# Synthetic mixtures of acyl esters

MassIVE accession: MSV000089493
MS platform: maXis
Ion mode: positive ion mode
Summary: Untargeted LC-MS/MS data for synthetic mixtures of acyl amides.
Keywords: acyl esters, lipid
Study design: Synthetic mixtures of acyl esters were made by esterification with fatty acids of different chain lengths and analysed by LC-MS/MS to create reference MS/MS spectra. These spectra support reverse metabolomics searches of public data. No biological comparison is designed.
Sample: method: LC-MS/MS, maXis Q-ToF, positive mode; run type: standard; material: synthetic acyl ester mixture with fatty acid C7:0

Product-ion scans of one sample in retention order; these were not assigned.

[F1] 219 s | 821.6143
strong (>30%): 355.2626 356.2668
medium (5-30%): 153.1282 337.2538 373.2715 467.2973
weak (<5%): 147.1131 159.1205 171.1367 179.0676 245.1523 301.2388 338.2592 356.2027 357.2729 374.2848 468.3047 485.3680 486.3701 523.2518 543.3727

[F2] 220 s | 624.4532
strong (>30%): 323.2201 622.0292
medium (5-30%): 324.2230 540.0070
weak (<5%): 325.2270 393.9714 455.9865 475.9937 477.9880 558.0174

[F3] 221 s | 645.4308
strong (>30%): 175.0705 345.2020
medium (5-30%): 176.0748 215.1033 346.2049
weak (<5%): 189.0862

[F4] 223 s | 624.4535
strong (>30%): 323.2198 622.0290
medium (5-30%): 324.2234 540.0064
weak (<5%): 325.2263 477.9886 558.0156

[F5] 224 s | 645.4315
strong (>30%): 175.0701 345.2007
medium (5-30%): 176.0771 181.0884 211.0988 215.1026 343.1894 346.2061 350.2683 367.2430

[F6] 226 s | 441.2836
strong (>30%): 441.2822
weak (<5%): 163.0743 373.2086

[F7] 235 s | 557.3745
strong (>30%): 413.2672 557.3692
medium (5-30%): 414.2716 427.2328 427.2661
weak (<5%): 356.2690 357.2695 415.2254 415.2755 428.2407 428.2754 429.2365 429.2751 431.2760 432.2793 555.3219

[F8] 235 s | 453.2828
strong (>30%): 269.1373 453.2839
medium (5-30%): 153.1272 167.1426 233.1165 296.2952 321.2045 322.2009 325.2093
weak (<5%): 155.0665 199.1703 219.0969 261.1420

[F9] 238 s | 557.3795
strong (>30%): 413.2668 427.2674 557.3776
medium (5-30%): 414.2685 428.2709 431.2758
weak (<5%): 271.1161 356.2674 357.2652 415.2713 416.2791 429.2722 501.3774

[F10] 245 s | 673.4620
strong (>30%): 175.0707 359.2178
medium (5-30%): 176.0741 229.1169 360.2192
weak (<5%): 189.0855 361.2247

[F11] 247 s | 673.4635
strong (>30%): 175.0706 359.2186
medium (5-30%): 176.0751 229.1194 360.2186
weak (<5%): 149.1340 177.0757 193.0779 211.0979 239.0889 321.1891 321.2583 337.2388 355.2630 357.1528 361.2415 457.2436 671.4119

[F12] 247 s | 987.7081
strong (>30%): 359.2163
medium (5-30%): 175.0718 229.1159 360.2210 423.2704 482.3207
weak (<5%): 361.2291 424.2766 481.3138 491.2962 517.2889 985.6526

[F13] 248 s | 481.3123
strong (>30%): 269.1362 481.3145
medium (5-30%): 155.0720 205.0826 209.0753 270.1415 339.2206 349.2339 367.2525

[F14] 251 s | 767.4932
strong (>30%): 395.2408
medium (5-30%): 265.1407 267.1585 381.2621 396.2435 423.2727 424.2766 467.3017 765.5317
weak (<5%): 364.2776 365.2886 367.1676 395.3148 397.2462 397.2959 399.2025 407.2425 423.2265 425.2833 437.3125 468.2961 641.3983

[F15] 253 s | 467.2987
strong (>30%): 269.1377 467.2989
medium (5-30%): 155.0694 157.1213 270.1364 335.2217 336.2242
weak (<5%): 149.1340 173.1323 221.1511 237.1142 261.1451 465.2480

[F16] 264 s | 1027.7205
strong (>30%): 525.3550 526.3584
medium (5-30%): 373.2327 527.3612

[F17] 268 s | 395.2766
strong (>30%): 395.2770
medium (5-30%): 392.3110 393.3184
weak (<5%): 145.1046 155.0673 197.1140 209.0796 225.1472 393.2034

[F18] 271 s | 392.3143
strong (>30%): 392.3145
medium (5-30%): 265.1367

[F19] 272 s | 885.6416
strong (>30%): 557.3808 558.3835
medium (5-30%): 427.2815 559.3860
weak (<5%): 335.2949 353.1587 369.2804 428.2871 467.3336 481.3146

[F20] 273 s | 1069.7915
strong (>30%): 369.2795
medium (5-30%): 337.2543 370.2830 387.2893 499.3795
weak (<5%): 319.2412 371.2847 388.2932 654.4714

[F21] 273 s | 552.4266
strong (>30%): 369.2804 370.2836
medium (5-30%): 159.1171 199.1507 213.1617 269.1357 319.2454 337.2558 371.2880 387.2896 425.2519 427.2818 549.3717 550.3788 550.6290
weak (<5%): 145.1022 147.1179 185.1329 227.1438 259.1651 261.1880 355.2637

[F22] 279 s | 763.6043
strong (>30%): 363.2875 423.3080
medium (5-30%): 364.2907 424.3101 425.2564
weak (<5%): 211.1312 339.2379 355.2167 421.2485 425.3107 760.4868

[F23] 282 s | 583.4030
strong (>30%): 357.2792 455.2991
medium (5-30%): 161.1315 181.1201 195.1376 215.1800 247.1684 275.2009 358.2851 359.2900 456.3018 583.4006
weak (<5%): 147.1143 163.1489 175.1474 177.1251 202.1646 207.1345 221.1537 267.1237 271.1176 289.2151

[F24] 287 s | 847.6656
strong (>30%): 195.1745 213.1853 357.2795
medium (5-30%): 177.1638 196.1779 275.2017 358.2830 509.3434
weak (<5%): 161.1329 163.1490 175.1477 178.1665 181.1585 195.1401 201.1635 214.1893 215.1801 247.1697 325.2734 339.2691 343.2851 359.2852

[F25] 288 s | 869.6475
strong (>30%): 365.2668 527.3705 528.3745
medium (5-30%): 366.2705 397.2718 529.3757
weak (<5%): 398.2759

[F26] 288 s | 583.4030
strong (>30%): 453.2974 455.2992
medium (5-30%): 454.3014 456.3012 583.3958
weak (<5%): 239.2033 355.2645 357.2775 457.3042 581.3667

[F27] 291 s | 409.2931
strong (>30%): 406.3282 407.3324 409.2919
medium (5-30%): 250.1811 279.1582
weak (<5%): 175.1494

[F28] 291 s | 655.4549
strong (>30%): 395.2558 525.3564 655.4543
medium (5-30%): 355.2639 356.2678 357.2693 396.2577 526.3585
weak (<5%): 147.1198 157.1246 247.1689 377.2379 397.2598 409.2939 411.2266 429.2279 447.2426 448.2422 527.3592 559.3262

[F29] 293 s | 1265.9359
strong (>30%): 355.2634
medium (5-30%): 356.2667 485.3630 486.3664
weak (<5%): 337.2526 357.2702 373.2744

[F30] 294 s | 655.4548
strong (>30%): 395.2560 525.3546 655.4546
medium (5-30%): 356.2680 396.2585 526.3580 653.4587
weak (<5%): 153.0896 284.2973 355.2636 357.2682 397.2633 527.3600

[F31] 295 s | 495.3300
strong (>30%): 495.3288
medium (5-30%): 155.0683 157.1213 269.1376 297.1697 363.2494
weak (<5%): 149.1314 177.0903 270.1353 293.1710 307.1864 364.2528 365.1964 367.2127 367.2447 493.3099

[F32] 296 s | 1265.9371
strong (>30%): 355.2636
medium (5-30%): 356.2670 485.3628
weak (<5%): 337.2532 357.2702 373.2742 486.3665

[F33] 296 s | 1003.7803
strong (>30%): 355.2635
medium (5-30%): 223.2053 241.2165 337.2534 356.2665 371.3166 485.3624
weak (<5%): 205.1946 242.2209 245.1543 353.3063 357.2692 373.2747 486.3668

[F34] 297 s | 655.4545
strong (>30%): 525.3552 655.4548
medium (5-30%): 284.2954 395.2570 526.3580 653.4596
weak (<5%): 153.0887 241.2156 285.2937 355.2634 356.2672 357.2693 396.2584 397.2626 429.2310 527.3640

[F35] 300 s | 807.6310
strong (>30%): 437.2913 437.3222 438.3254
medium (5-30%): 307.1874 377.2991 393.2936 394.2999 438.2944 450.3539 451.3015
weak (<5%): 153.1285 209.0771 263.2379 397.3098 432.3505 433.3474 437.2260 439.2958 449.2861 451.3503 452.3062 478.3477

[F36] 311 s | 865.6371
strong (>30%): 465.3199
medium (5-30%): 420.3431 423.3089 466.3226 467.3220 523.3619
weak (<5%): 267.1612 323.2220 421.3489 424.3111 463.3415 464.3474 509.3520 524.3661

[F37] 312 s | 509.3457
strong (>30%): 269.1376 509.3447
medium (5-30%): 155.0676 270.1414 321.2049 377.2661 378.2694 507.3688
weak (<5%): 223.1023 237.2226 265.1447 268.2704 293.1719 297.1684 311.1836 335.2209 349.2332 379.2072 381.2291 381.2647 465.3203

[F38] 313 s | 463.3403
strong (>30%): 463.3398
medium (5-30%): 335.2205 351.2514 421.2937
weak (<5%): 149.1332 163.1486 181.1577 255.2319 267.1536 311.1900 312.2011 336.2247 352.2534 422.2975 423.3009 429.2928 461.3360

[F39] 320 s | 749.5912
strong (>30%): 365.2668 406.3297 407.3153
medium (5-30%): 366.2696 408.3185 409.3167
weak (<5%): 325.1238 337.2512 355.2630 367.2763 397.3153 405.2975 451.3405 747.4661 747.5169

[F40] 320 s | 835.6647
strong (>30%): 406.3297 451.3396 452.3421
medium (5-30%): 407.3294 420.3448 493.3857
weak (<5%): 323.2568 408.3331 421.3495 453.3434 492.3718 494.3861

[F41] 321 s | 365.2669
strong (>30%): 365.2664

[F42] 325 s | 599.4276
strong (>30%): 469.3293 599.4189
medium (5-30%): 467.2998 470.3311 597.3979
weak (<5%): 413.3332 468.3035 471.3352 487.3400

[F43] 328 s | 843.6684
strong (>30%): 433.3292
medium (5-30%): 434.3347 437.3242
weak (<5%): 303.2299 435.3392 438.3282

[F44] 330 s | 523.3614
strong (>30%): 523.3618
medium (5-30%): 269.1348 363.2543 391.2829 395.2730 521.3842
weak (<5%): 237.1095 251.2383 261.1443 293.1742 297.1673 311.1844 321.2029 323.2758 339.2200 364.2507 392.2852 521.3093

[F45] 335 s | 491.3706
strong (>30%): 358.3111 359.3135 491.3707
medium (5-30%): 177.1262 321.2381 323.2705 341.2852 342.2885 360.3160
weak (<5%): 147.1186 149.1336 161.1352 163.1495 177.1620 182.1529 201.1649 203.1806 242.1983 322.2376 324.2739 488.3717 489.3587

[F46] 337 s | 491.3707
strong (>30%): 358.3117 359.3148
medium (5-30%): 149.1322 163.1503 323.2728 341.2842 342.2869 360.3140 491.3702
weak (<5%): 161.1349 168.1369 175.1508 177.1252 177.1619 180.1406 189.1642 191.1435 213.1641 324.2782 363.2822 488.3637 489.3562

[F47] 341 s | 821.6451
strong (>30%): 465.3182
medium (5-30%): 251.2329 268.2642 335.2194 420.3444 451.3416 452.3422 466.3225 467.3299 493.3561
weak (<5%): 353.1563 353.1895 355.1734 355.2633 379.2855 393.3053 397.3105 421.3500 429.3010 434.3596 494.3468 819.5330

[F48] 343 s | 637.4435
strong (>30%): 507.3447 637.4442
medium (5-30%): 377.2462 508.3484
weak (<5%): 356.2674 378.2483 509.3499

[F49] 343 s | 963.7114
strong (>30%): 493.3499
medium (5-30%): 369.2795 370.2840 447.3445 494.3540 495.3565 537.3768 579.3857
weak (<5%): 312.3263 313.3286 351.2507 371.2870 448.3459 492.3640 538.3814 541.3867 580.3926 583.4330

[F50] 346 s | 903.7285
strong (>30%): 237.2218 255.2323 371.2950
medium (5-30%): 219.2109 238.2252 339.2675 372.2989
weak (<5%): 149.1326 153.1268 161.1325 163.1478 175.1481 189.1640 201.1643 209.1540 215.1801 256.2354 261.1853 289.2170 321.2592 373.3026 385.3323

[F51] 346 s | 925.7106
strong (>30%): 541.3865 542.3896
medium (5-30%): 407.3138 411.2875 543.3923
weak (<5%): 408.3167 412.2904

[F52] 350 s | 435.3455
strong (>30%): 282.2778 304.2624
medium (5-30%): 149.1313 156.1382 167.1399 198.1861 240.2327 247.2426 283.2862 305.2557 308.3026

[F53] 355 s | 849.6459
strong (>30%): 479.3360 479.3638
medium (5-30%): 393.2982 480.3390 480.3705
weak (<5%): 349.2355 394.3008 465.3543 481.3438 481.3703

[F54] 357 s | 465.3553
strong (>30%): 465.3555
medium (5-30%): 463.3469
weak (<5%): 223.0731 225.0435 253.1814 291.2298 462.3907 463.2285 463.3961

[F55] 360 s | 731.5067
strong (>30%): 729.5120 731.5092
medium (5-30%): 397.3090 599.4141 600.4164 728.4985
weak (<5%): 355.2626 601.4179

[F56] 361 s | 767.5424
strong (>30%): 767.5430
medium (5-30%): 377.2452 507.3446 508.3465 637.4443 638.4465
weak (<5%): 153.0893 157.1219 225.1837 309.2755 355.2617 356.2654 357.2720 367.1443 367.1727 369.1513 378.2489 509.3514 637.3682 639.4462 641.4212 765.5270

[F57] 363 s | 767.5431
strong (>30%): 767.5435
medium (5-30%): 369.1516 377.2458 507.3454 508.3456 637.4455 638.4487 641.4243
weak (<5%): 153.0867 157.1235 209.0784 225.1852 323.1548 355.2614 356.2671 367.1372 367.1727 371.1723 378.2498 465.3583 639.4515 765.5121

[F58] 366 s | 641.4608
strong (>30%): 509.3531 639.4538 641.4565
medium (5-30%): 153.0898 355.2613 379.2612 510.3570 511.3622 638.4272
weak (<5%): 147.1180 181.0865 195.0995 237.2233 247.1746 253.1119 269.1375 357.2863 380.2623 509.2896 512.3651 515.3298 639.3330

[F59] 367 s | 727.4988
strong (>30%): 597.4045 727.5011
medium (5-30%): 397.3066 598.4100 599.4073 725.4967
weak (<5%): 241.2154 337.2506 338.2620 355.2677 413.2637 424.3636 453.2858 455.3133 456.3140 493.3503 525.3489 543.3688 596.3705

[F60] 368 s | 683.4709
strong (>30%): 553.3716 683.4708
medium (5-30%): 554.3755
weak (<5%): 555.3789
